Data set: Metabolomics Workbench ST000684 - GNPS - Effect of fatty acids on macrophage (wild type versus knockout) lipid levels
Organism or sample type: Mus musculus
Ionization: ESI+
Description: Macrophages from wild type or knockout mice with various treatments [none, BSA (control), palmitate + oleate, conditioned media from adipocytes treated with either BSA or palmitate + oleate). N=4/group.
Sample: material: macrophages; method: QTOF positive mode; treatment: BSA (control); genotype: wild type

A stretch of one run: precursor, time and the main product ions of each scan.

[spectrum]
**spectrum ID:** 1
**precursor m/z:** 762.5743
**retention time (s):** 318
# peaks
- x=704.5236 y=9999
- x=762.5773 y=2541
- x=184.0738 y=1665

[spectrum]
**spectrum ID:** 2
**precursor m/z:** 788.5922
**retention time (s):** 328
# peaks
- x=730.5384 y=9999
- x=599.5042 y=2224
- x=788.5881 y=2203
- x=184.0736 y=1448

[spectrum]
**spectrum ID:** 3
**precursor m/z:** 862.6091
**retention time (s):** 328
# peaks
- x=804.5551 y=9999
- x=862.6070 y=2793
- x=184.0733 y=1116

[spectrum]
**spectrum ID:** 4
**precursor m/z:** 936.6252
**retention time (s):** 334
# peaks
- x=878.5733 y=9999
- x=936.6349 y=7216
- x=546.5085 y=1948
- x=545.5036 y=1738
- x=184.0764 y=618

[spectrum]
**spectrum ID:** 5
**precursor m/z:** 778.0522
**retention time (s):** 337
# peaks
- x=719.4618 y=9999
- x=595.4674 y=9571
- x=720.5457 y=7648
- x=719.5428 y=3201
- x=184.0721 y=2895
- x=573.4889 y=2163
- x=146.9802 y=826
- x=776.0471 y=582
- x=185.0772 y=501
- x=757.5598 y=488
- x=496.3445 y=480
- x=756.5617 y=439

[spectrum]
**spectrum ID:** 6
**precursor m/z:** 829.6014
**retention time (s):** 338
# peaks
- x=552.5060 y=9999
- x=551.5029 y=1899
- x=184.0735 y=1686
- x=812.5339 y=1678
- x=646.4903 y=558
- x=770.4797 y=500

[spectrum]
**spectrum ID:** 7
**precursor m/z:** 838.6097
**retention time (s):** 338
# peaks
- x=780.5546 y=9999
- x=838.6002 y=2566
- x=184.0730 y=1185
- x=653.5423 y=678

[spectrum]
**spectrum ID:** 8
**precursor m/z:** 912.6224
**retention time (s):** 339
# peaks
- x=854.5671 y=9999
- x=912.6226 y=2754
- x=635.5398 y=2707
- x=895.5645 y=951
- x=184.0724 y=881

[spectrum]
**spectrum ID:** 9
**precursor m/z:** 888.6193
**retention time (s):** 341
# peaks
- x=830.5711 y=9999
- x=611.5394 y=2424
- x=888.6146 y=2357
- x=184.0736 y=924
- x=871.5677 y=862

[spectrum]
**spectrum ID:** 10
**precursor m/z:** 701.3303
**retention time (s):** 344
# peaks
- x=184.0719 y=9999
- x=184.0839 y=1601

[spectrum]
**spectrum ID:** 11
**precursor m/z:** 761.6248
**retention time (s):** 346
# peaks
- x=703.5768 y=9999
- x=184.0738 y=2307
- x=761.6230 y=1732

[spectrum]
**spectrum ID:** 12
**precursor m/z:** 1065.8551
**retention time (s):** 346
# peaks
- x=703.5730 y=9999
- x=725.5562 y=6523
- x=704.5817 y=1805
- x=1065.8541 y=1614
- x=184.0737 y=1431
- x=726.5535 y=1337
- x=666.4853 y=1025

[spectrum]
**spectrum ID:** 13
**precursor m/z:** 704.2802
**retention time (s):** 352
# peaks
- x=184.0732 y=9999
- x=185.0765 y=3373
- x=686.5684 y=916

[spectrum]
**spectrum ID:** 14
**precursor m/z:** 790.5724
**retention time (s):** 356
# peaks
- x=732.5544 y=9999
- x=184.0733 y=1443

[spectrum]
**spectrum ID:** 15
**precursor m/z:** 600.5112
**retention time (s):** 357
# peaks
- x=583.4906 y=9999
- x=565.4845 y=5972
- x=415.2518 y=4924
- x=327.2551 y=4845
- x=309.2424 y=4448
- x=277.2157 y=4023
- x=295.2279 y=3831
- x=453.3741 y=2514
- x=313.2830 y=2123
- x=133.0876 y=1967
- x=565.5105 y=1649
- x=583.5229 y=1176
- x=313.2634 y=1061
- x=425.3153 y=927

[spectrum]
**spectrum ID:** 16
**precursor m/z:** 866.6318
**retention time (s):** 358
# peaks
- x=866.6268 y=9999
- x=808.5781 y=5380
- x=184.0729 y=1420
- x=807.5751 y=603

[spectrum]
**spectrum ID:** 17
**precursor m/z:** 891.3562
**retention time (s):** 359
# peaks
- x=891.3567 y=9999
- x=833.5897 y=2651
- x=806.5648 y=1539
- x=808.5707 y=863
- x=184.0731 y=529
- x=752.0305 y=332
- x=808.6016 y=259
- x=614.5532 y=255
- x=832.5863 y=254
- x=631.5561 y=217
- x=831.5278 y=182
- x=807.5840 y=179
- x=874.5987 y=177
- x=874.3672 y=157

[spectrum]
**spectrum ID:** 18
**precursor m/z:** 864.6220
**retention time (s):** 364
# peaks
- x=806.5715 y=9999
- x=864.6220 y=2651
- x=184.0741 y=1052
- x=679.5645 y=533

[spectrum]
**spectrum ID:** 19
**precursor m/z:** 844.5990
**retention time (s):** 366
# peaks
- x=341.3051 y=9999
- x=389.3076 y=8984
- x=827.5720 y=7820
- x=391.3204 y=6477
- x=339.2911 y=5826
- x=184.0743 y=3313
- x=758.5747 y=1989
- x=786.5671 y=1939
- x=832.5653 y=1761
- x=367.3196 y=1712
- x=659.5744 y=1533
- x=786.6039 y=1057
- x=761.5898 y=867
- x=653.5473 y=803

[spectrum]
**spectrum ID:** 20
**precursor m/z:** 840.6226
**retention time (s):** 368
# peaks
- x=655.5571 y=9999
- x=782.5690 y=7446
- x=654.5519 y=1933
- x=653.5495 y=1225
- x=184.0732 y=929

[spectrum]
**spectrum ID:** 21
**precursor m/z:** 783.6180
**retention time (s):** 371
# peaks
- x=184.0732 y=9999
- x=185.0760 y=4124
- x=781.0710 y=1116
- x=125.0005 y=778

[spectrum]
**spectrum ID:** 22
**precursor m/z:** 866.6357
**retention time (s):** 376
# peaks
- x=808.5860 y=9999
- x=866.6307 y=5839
- x=184.0731 y=1382
- x=681.5706 y=434

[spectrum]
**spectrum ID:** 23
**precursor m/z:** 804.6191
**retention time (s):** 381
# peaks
- x=746.5696 y=9999
- x=804.6129 y=4514
- x=184.0729 y=1566

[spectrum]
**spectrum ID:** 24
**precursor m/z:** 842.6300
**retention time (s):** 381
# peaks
- x=842.6253 y=9999
- x=784.5846 y=4055
- x=184.0729 y=1689

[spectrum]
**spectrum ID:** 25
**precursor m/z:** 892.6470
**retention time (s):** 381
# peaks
- x=834.6016 y=9999
- x=892.6458 y=9428
- x=184.0729 y=1446

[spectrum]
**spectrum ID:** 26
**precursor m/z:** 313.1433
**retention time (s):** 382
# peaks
- x=149.0244 y=9999
- x=91.0556 y=7470
- x=313.1441 y=5444
- x=205.0886 y=3154
- x=296.2042 y=692
- x=65.0431 y=417

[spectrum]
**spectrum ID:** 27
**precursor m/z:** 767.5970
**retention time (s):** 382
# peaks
- x=626.5219 y=9999
- x=625.5202 y=1935
- x=184.0739 y=1072
- x=339.2904 y=710
- x=340.2943 y=680

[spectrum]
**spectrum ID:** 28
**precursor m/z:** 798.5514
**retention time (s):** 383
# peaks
- x=613.5543 y=9999
- x=184.0734 y=4240
- x=185.0777 y=919
- x=385.2754 y=843
- x=657.5391 y=556
- x=186.0797 y=451
- x=414.2753 y=426

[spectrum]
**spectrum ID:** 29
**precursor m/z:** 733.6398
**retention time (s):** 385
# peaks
- x=184.0733 y=9999
- x=185.0767 y=2274
- x=186.0784 y=932
- x=125.0001 y=448
- x=715.5952 y=442

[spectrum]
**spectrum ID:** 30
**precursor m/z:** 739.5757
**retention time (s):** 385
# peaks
- x=739.5820 y=9999
- x=599.5012 y=1390
- x=184.0726 y=692
- x=186.0781 y=511
- x=185.0748 y=343
- x=734.5674 y=343
- x=598.5410 y=327
- x=187.0809 y=231
- x=598.5135 y=171
- x=313.2765 y=149
- x=597.5390 y=130
- x=188.0824 y=96
- x=597.4948 y=61
- x=378.2692 y=58

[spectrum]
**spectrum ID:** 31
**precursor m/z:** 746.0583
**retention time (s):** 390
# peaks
- x=184.0738 y=9999
- x=185.0768 y=1883
- x=735.5728 y=693
- x=734.5685 y=601
- x=186.0788 y=585

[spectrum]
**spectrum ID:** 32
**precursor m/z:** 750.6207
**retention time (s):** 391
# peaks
- x=386.2781 y=9999
- x=387.2819 y=8061
- x=609.5170 y=5564
- x=385.2748 y=5334
- x=365.2657 y=4629
- x=364.2622 y=3638
- x=366.2682 y=2438
- x=732.5190 y=999
- x=608.5118 y=707
- x=510.2905 y=681
- x=509.2873 y=680
- x=267.2878 y=412

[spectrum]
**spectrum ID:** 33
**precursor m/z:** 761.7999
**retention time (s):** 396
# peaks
- x=184.0731 y=9999
- x=185.0755 y=3991
- x=759.1592 y=1640
- x=125.0004 y=1063
- x=184.9615 y=569
- x=86.0983 y=448
- x=184.8564 y=427

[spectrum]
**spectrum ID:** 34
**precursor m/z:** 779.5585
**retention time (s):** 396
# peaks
- x=779.5590 y=9999
- x=638.5210 y=2390
- x=639.5386 y=1178
- x=341.3055 y=843
- x=594.5499 y=550
- x=610.5278 y=507
- x=478.3293 y=460
- x=580.5250 y=393
- x=504.3522 y=347
- x=577.5198 y=287
- x=760.5689 y=216
- x=504.3339 y=205
- x=772.5106 y=181
- x=184.0743 y=178

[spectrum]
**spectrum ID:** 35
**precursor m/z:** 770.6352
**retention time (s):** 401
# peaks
- x=184.0737 y=9999
- x=629.5423 y=5557
- x=628.5386 y=650
- x=627.5338 y=470

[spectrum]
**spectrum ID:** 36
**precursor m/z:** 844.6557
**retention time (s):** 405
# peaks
- x=786.6005 y=9999
- x=844.6491 y=2671
- x=184.0733 y=1197

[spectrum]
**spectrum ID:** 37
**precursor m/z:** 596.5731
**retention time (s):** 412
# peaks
- x=596.5739 y=9999
- x=579.4612 y=1708
- x=579.5173 y=1618
- x=59.0637 y=1135
- x=561.5338 y=507
- x=520.5223 y=348
- x=529.4625 y=281
- x=578.5052 y=220
- x=561.4318 y=217
- x=520.5320 y=209
- x=264.2715 y=99
- x=561.4820 y=72

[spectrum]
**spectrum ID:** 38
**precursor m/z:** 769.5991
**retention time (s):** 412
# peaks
- x=628.5377 y=9999
- x=627.5350 y=3078
- x=341.3055 y=1548
- x=342.3094 y=1515

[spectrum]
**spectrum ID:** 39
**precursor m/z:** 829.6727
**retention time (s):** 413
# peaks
- x=829.6702 y=9999
- x=688.5956 y=2119
- x=184.0737 y=1691
- x=465.3466 y=695
- x=746.6050 y=355
- x=771.6110 y=277
- x=811.6719 y=224
- x=644.5762 y=166
- x=687.5970 y=104
- x=316.2743 y=103
- x=605.5439 y=95
- x=315.2705 y=91

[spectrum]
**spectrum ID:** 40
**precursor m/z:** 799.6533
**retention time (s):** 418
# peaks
- x=799.6477 y=9999
- x=184.0740 y=2710
- x=658.5686 y=483
- x=185.0770 y=428
- x=186.0790 y=203
- x=627.5333 y=120
- x=656.5523 y=117

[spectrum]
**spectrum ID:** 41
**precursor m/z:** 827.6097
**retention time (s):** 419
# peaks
- x=603.5347 y=9999
- x=184.0740 y=9167
- x=628.5362 y=5520
- x=642.5851 y=4717
- x=769.5591 y=3451
- x=627.5367 y=2129
- x=768.5331 y=1106
- x=768.5814 y=795
- x=726.5529 y=739
- x=767.5133 y=656
- x=726.5228 y=571
- x=643.5615 y=553
- x=641.5629 y=526
- x=809.6432 y=408

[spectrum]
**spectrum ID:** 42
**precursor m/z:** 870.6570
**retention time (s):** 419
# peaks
- x=812.6169 y=9999
- x=870.6602 y=6142
- x=184.0731 y=1263
- x=685.6064 y=549

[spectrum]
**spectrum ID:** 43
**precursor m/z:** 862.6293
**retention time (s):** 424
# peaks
- x=862.6338 y=9999
- x=762.6034 y=1360
- x=184.0736 y=1120
- x=677.5992 y=92

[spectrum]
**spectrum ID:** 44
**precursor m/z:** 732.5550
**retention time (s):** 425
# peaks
- x=591.5347 y=9999
- x=732.5635 y=9633
- x=184.0732 y=1028

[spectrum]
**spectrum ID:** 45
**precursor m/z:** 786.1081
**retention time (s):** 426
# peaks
- x=184.0734 y=9999
- x=185.0767 y=1302
- x=768.6439 y=444

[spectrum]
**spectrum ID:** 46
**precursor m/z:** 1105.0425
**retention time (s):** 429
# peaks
- x=534.5254 y=9999
- x=535.5281 y=9999
- x=552.5359 y=4782
- x=553.5369 y=4516
- x=264.2685 y=1638
- x=265.2689 y=669
- x=553.5707 y=509
- x=516.5215 y=470
- x=517.5128 y=411

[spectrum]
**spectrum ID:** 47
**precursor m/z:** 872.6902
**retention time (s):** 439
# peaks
- x=814.6315 y=9999
- x=184.0732 y=1008

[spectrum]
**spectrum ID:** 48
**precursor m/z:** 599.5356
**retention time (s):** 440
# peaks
- x=599.5425 y=9999
- x=59.0635 y=3203
- x=582.4980 y=1268
- x=301.1393 y=912
- x=293.2306 y=360
- x=526.4762 y=161

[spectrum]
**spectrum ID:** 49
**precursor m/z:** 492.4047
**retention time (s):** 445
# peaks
- x=102.1277 y=9999
- x=492.4034 y=6630
- x=475.3037 y=5419
- x=363.1738 y=3088
- x=419.2294 y=1594
- x=307.1045 y=1484
- x=149.0274 y=778
- x=457.1908 y=545
- x=399.0620 y=509
- x=474.1719 y=417

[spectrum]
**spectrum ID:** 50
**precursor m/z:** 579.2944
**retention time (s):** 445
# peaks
- x=301.1417 y=9999
- x=579.2982 y=1866

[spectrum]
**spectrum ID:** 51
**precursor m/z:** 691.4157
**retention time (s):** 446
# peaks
- x=413.2656 y=9999
- x=301.1418 y=3242
- x=691.4165 y=2900
- x=576.5017 y=521

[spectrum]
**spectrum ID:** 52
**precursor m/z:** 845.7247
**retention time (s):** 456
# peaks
- x=787.6690 y=9999
- x=845.7180 y=1905
- x=184.0738 y=1655

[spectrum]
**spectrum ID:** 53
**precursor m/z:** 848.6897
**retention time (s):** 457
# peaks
- x=790.6344 y=9999
- x=707.6001 y=3695
- x=184.0735 y=1629

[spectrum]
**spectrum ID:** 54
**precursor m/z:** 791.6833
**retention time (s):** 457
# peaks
- x=184.0736 y=9999
- x=606.5508 y=8181
- x=185.0762 y=2312
- x=186.0775 y=1172
- x=605.5507 y=636

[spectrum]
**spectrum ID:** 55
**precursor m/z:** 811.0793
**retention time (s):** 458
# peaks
- x=752.5826 y=9999
- x=751.5861 y=7977
- x=787.6695 y=7535
- x=184.0735 y=5881
- x=627.5889 y=5752
- x=628.5939 y=4138
- x=750.5749 y=2345
- x=776.5972 y=1676
- x=626.5876 y=1519
- x=649.6284 y=799
- x=648.6284 y=676
- x=631.6137 y=533
- x=630.6268 y=476

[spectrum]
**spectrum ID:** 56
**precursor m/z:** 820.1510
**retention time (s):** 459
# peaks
- x=820.1513 y=9999
- x=761.6242 y=1770
- x=679.5592 y=848
- x=184.0734 y=760
- x=762.6115 y=651
- x=777.5363 y=549
- x=790.6112 y=510
- x=636.6307 y=487
- x=637.6257 y=475
- x=760.6169 y=446
- x=635.5956 y=421
- x=762.5856 y=345
- x=791.1088 y=312
- x=762.6459 y=308

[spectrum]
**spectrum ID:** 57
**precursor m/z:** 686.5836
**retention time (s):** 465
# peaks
- x=391.2836 y=9999
- x=686.5883 y=7353
- x=149.0227 y=3300
- x=279.1595 y=3164
- x=669.5427 y=1492
- x=313.2733 y=1371
- x=205.0867 y=1019
- x=651.5415 y=851
- x=167.0333 y=789
- x=413.3053 y=784
- x=261.1497 y=411

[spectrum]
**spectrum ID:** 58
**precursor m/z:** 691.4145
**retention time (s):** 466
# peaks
- x=413.2653 y=9999
- x=691.4188 y=3266
- x=301.1396 y=3259
- x=576.4975 y=456

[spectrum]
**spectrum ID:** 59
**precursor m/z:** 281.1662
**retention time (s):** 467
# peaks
- x=151.0284 y=9999
- x=150.0271 y=8827
- x=149.0233 y=6122
- x=281.1662 y=2264
- x=207.0911 y=1588
- x=206.0915 y=685
- x=121.0294 y=470
- x=122.0309 y=427

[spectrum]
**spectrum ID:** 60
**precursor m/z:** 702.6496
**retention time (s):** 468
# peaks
- x=702.6457 y=9999
- x=184.0745 y=887
- x=390.2721 y=832
- x=339.2933 y=800
- x=364.2581 y=569
- x=626.5878 y=504
- x=59.0628 y=360
- x=561.5308 y=347
- x=685.5224 y=336
- x=313.2625 y=324
- x=369.3642 y=281
- x=313.2812 y=259
- x=311.2586 y=194
- x=385.3305 y=144

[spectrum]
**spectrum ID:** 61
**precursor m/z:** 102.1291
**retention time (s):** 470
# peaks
- x=102.1274 y=9999
- x=60.0468 y=9169
- x=60.0830 y=2759

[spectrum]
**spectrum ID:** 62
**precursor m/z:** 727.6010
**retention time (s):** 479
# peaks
- x=184.0719 y=9999
- x=686.4387 y=5220
- x=59.0624 y=3336
- x=645.5433 y=3303
- x=665.5047 y=2317
- x=449.3623 y=2204
- x=710.5242 y=2015
- x=640.6127 y=1914
- x=710.6274 y=1848
- x=622.6027 y=1612
- x=642.5802 y=1398
- x=363.2773 y=1351
- x=623.4969 y=1337
- x=710.5785 y=1260

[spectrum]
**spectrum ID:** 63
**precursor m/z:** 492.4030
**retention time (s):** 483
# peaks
- x=102.1271 y=9999
- x=492.3974 y=8822
- x=363.1797 y=4160
- x=475.3029 y=2893
- x=419.2364 y=1783
- x=475.2845 y=1542
- x=307.1057 y=1509
- x=251.0539 y=1136
- x=419.2574 y=1028
- x=457.1722 y=767
- x=419.2249 y=734
- x=411.0950 y=727
- x=391.2816 y=710
- x=369.0092 y=689

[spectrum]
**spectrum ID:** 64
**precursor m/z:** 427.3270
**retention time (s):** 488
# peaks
- x=427.3277 y=9999
- x=418.3214 y=1980
- x=162.9467 y=1575
- x=264.2693 y=987
- x=418.8210 y=925
- x=222.0222 y=580
- x=265.2721 y=224
- x=184.0749 y=203
- x=295.2054 y=184
- x=185.1135 y=143
- x=136.9303 y=129
- x=118.9209 y=123
- x=406.3337 y=123
- x=376.3927 y=113

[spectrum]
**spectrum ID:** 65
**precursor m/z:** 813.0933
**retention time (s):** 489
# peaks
- x=184.0729 y=9999
- x=628.5381 y=5278
- x=627.5315 y=908
- x=795.6805 y=545

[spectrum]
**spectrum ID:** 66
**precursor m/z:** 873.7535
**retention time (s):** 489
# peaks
- x=815.7002 y=9999
- x=873.7426 y=2427
- x=184.0737 y=1505

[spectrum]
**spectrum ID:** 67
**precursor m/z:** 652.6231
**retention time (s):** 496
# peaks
- x=617.5516 y=9999
- x=634.6301 y=8701
- x=537.4988 y=6276
- x=353.3042 y=2885
- x=339.2901 y=2591
- x=635.5630 y=1438
- x=616.6171 y=1335
- x=365.3028 y=1165
- x=265.2729 y=1130
- x=327.2909 y=1072
- x=341.3042 y=1042
- x=351.2933 y=738
- x=284.2547 y=706
- x=266.2465 y=650

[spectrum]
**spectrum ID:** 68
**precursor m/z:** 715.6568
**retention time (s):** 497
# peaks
- x=715.6472 y=9999
- x=184.0731 y=1009
- x=600.5068 y=913
- x=698.5754 y=499
- x=59.0626 y=424
- x=698.4766 y=354
- x=341.3092 y=314
- x=680.5963 y=246
- x=342.3092 y=211
- x=680.5628 y=167
- x=617.5141 y=148
- x=313.2704 y=134
- x=414.3123 y=123
- x=601.5256 y=100

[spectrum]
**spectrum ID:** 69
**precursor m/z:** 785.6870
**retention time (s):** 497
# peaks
- x=530.4313 y=9999
- x=768.6612 y=9803
- x=512.4206 y=3035
- x=767.6542 y=1357
- x=184.0727 y=888
- x=644.6079 y=704
- x=600.5084 y=610
- x=337.2735 y=559
- x=449.3619 y=401

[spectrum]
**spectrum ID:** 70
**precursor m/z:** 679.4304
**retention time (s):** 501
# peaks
- x=679.4384 y=9999
- x=511.2448 y=9004
- x=623.3679 y=3280
- x=567.3049 y=2910
- x=634.6243 y=1515
- x=455.1769 y=1058
- x=564.5011 y=870
- x=619.4921 y=798
- x=578.5165 y=744
- x=564.5486 y=730
- x=644.5515 y=712
- x=644.6147 y=543
- x=623.3435 y=467
- x=619.5366 y=465

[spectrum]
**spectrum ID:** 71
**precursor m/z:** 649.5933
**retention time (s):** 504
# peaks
- x=631.6204 y=9999
- x=264.2683 y=3728
- x=265.2721 y=3269
- x=613.6111 y=2700
- x=282.2790 y=864
- x=283.2831 y=738
- x=601.6094 y=698
- x=252.2685 y=542

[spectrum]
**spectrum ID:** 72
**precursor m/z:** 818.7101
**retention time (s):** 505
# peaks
- x=818.7029 y=9999
- x=633.5803 y=2575
- x=184.0728 y=545
- x=758.5320 y=230
- x=519.3923 y=197
- x=760.5801 y=171
- x=670.6213 y=156
- x=185.0764 y=154
- x=603.5263 y=131
- x=801.6571 y=123
- x=519.4154 y=119
- x=631.5687 y=109

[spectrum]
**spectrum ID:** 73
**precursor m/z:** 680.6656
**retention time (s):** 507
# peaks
- x=680.6651 y=9999
- x=663.4508 y=2973
- x=59.0632 y=1394
- x=607.3898 y=808
- x=551.3279 y=610
- x=495.2644 y=549
- x=604.6035 y=456
- x=565.5191 y=192
- x=264.2684 y=146
- x=622.6105 y=126

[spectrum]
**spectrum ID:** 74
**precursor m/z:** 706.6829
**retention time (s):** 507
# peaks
- x=706.6790 y=9999
- x=59.0635 y=2236
- x=630.6144 y=1023
- x=648.6284 y=225
- x=264.2690 y=224
- x=704.4232 y=138

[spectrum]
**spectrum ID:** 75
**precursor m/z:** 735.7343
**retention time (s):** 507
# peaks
- x=735.7308 y=9999
- x=88.1134 y=2766
- x=630.6169 y=2186
- x=648.6273 y=1000
- x=264.2686 y=368
- x=184.0731 y=247
- x=612.6078 y=184

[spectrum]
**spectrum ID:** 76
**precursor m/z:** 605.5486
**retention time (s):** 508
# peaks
- x=264.2687 y=9999
- x=265.2708 y=8635
- x=587.5961 y=4111
- x=282.2791 y=1394
- x=283.2812 y=931
- x=252.2697 y=862
- x=253.2712 y=677
- x=575.5894 y=538

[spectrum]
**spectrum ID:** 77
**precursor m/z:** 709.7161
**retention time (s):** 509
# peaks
- x=709.7072 y=9999
- x=88.1124 y=1326
- x=604.6035 y=1012
- x=551.5055 y=691
- x=622.6046 y=372
- x=264.2671 y=291
- x=59.0624 y=267
- x=594.5819 y=209
- x=692.6570 y=193
- x=664.4747 y=185
- x=632.6295 y=181
- x=707.4328 y=169
- x=594.5263 y=155
- x=660.6270 y=114

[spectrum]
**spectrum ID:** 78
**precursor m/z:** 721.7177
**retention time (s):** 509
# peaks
- x=721.7090 y=9999
- x=606.5555 y=4464
- x=630.6212 y=4146
- x=59.0622 y=1686
- x=648.6344 y=1629
- x=580.5414 y=1276
- x=604.5937 y=960
- x=184.0751 y=812
- x=74.0984 y=733
- x=264.2633 y=672
- x=623.5028 y=599
- x=705.4959 y=567
- x=88.1121 y=538
- x=405.3147 y=537

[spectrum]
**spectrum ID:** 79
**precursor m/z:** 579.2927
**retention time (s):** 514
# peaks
- x=301.1415 y=9999
- x=579.2919 y=1637

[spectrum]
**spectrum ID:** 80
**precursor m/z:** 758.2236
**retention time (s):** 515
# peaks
- x=758.2232 y=9999
- x=281.0494 y=1515
- x=503.1078 y=1271
- x=429.0867 y=962
- x=341.0174 y=715
- x=355.0687 y=512
- x=415.0393 y=495
- x=221.0825 y=320
- x=147.0647 y=196
- x=207.0324 y=137
- x=184.0739 y=126
- x=326.9644 y=126
- x=295.1039 y=103
- x=267.0039 y=94

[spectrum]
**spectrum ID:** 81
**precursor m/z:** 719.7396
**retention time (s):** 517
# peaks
- x=719.7363 y=9999
- x=604.5410 y=4921
- x=88.1126 y=2252
- x=632.6389 y=1293
- x=618.6173 y=1001
- x=578.5056 y=594
- x=578.5235 y=510
- x=605.5532 y=410
- x=578.5377 y=338
- x=184.0728 y=316
- x=702.6365 y=301
- x=614.6268 y=301
- x=621.4727 y=227
- x=702.6135 y=218

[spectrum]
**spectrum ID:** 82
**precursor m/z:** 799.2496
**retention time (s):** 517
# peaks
- x=799.2508 y=9999
- x=391.2836 y=2898
- x=392.2838 y=2021
- x=149.0244 y=958
- x=59.0647 y=828
- x=658.5804 y=602
- x=618.5925 y=500
- x=614.5485 y=457
- x=279.1635 y=420
- x=167.0331 y=418
- x=797.0655 y=378
- x=781.6469 y=375
- x=781.7467 y=375
- x=718.6964 y=359

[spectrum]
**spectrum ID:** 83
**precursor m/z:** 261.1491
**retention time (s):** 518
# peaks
- x=98.9761 y=9999
- x=141.0073 y=4756
- x=158.9960 y=3403
- x=140.0047 y=2913
- x=160.0053 y=2364
- x=99.9790 y=2181
- x=159.0281 y=1926
- x=201.0548 y=1767
- x=59.0685 y=1756
- x=201.0672 y=1178
- x=200.9280 y=1177
- x=201.0255 y=1177
- x=226.1454 y=624

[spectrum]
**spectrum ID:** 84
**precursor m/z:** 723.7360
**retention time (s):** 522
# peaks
- x=723.7338 y=9999
- x=706.5048 y=7171
- x=663.4501 y=2356
- x=88.1125 y=1543
- x=618.6243 y=1116
- x=580.3702 y=682
- x=625.5132 y=617
- x=608.5599 y=470
- x=705.4955 y=363
- x=551.3295 y=355
- x=608.5859 y=295

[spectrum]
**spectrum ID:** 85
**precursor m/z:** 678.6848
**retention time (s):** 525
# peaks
- x=678.6799 y=9999
- x=660.6617 y=4299
- x=661.6095 y=1944
- x=563.5107 y=1227
- x=580.5352 y=1151
- x=264.2690 y=879
- x=563.5418 y=755
- x=661.4549 y=728
- x=643.5939 y=574
- x=59.0628 y=500
- x=292.2989 y=430
- x=642.6548 y=414
- x=418.3472 y=278
- x=419.3430 y=247

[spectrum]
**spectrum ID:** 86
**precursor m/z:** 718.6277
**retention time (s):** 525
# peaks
- x=603.5352 y=9999
- x=718.6292 y=9721
- x=701.6093 y=3484
- x=341.3062 y=2300
- x=417.3358 y=2298
- x=683.5908 y=2119
- x=577.5178 y=1911
- x=343.2973 y=884
- x=701.5250 y=640
- x=184.0754 y=531

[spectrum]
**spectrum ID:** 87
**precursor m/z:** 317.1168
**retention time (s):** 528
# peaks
- x=317.1170 y=9999
- x=256.9685 y=3142
- x=282.2505 y=695
- x=102.0906 y=585
- x=258.1370 y=531
- x=300.2592 y=430
- x=88.1157 y=349
- x=258.2572 y=266

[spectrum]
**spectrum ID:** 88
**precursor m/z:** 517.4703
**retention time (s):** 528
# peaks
- x=517.4715 y=9999
- x=480.9229 y=770
- x=123.1181 y=693
- x=481.4290 y=297
- x=102.1285 y=186
- x=457.3273 y=150
- x=434.2902 y=146
- x=444.3893 y=111
- x=259.1550 y=85
- x=381.3015 y=69
- x=88.1103 y=66

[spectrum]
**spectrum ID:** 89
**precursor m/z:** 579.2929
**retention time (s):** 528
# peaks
- x=301.1416 y=9999
- x=579.2936 y=1885

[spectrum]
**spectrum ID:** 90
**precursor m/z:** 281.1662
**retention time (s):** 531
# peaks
- x=151.0286 y=9999
- x=150.0266 y=8700
- x=149.0229 y=4709
- x=281.1656 y=2459
- x=207.0914 y=1629
- x=206.0901 y=699
- x=121.0290 y=518

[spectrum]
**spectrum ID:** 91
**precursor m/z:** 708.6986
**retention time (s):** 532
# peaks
- x=708.6957 y=9999
- x=59.0634 y=2964
- x=632.6326 y=1305
- x=650.6458 y=304
- x=264.2683 y=298
- x=706.4356 y=162
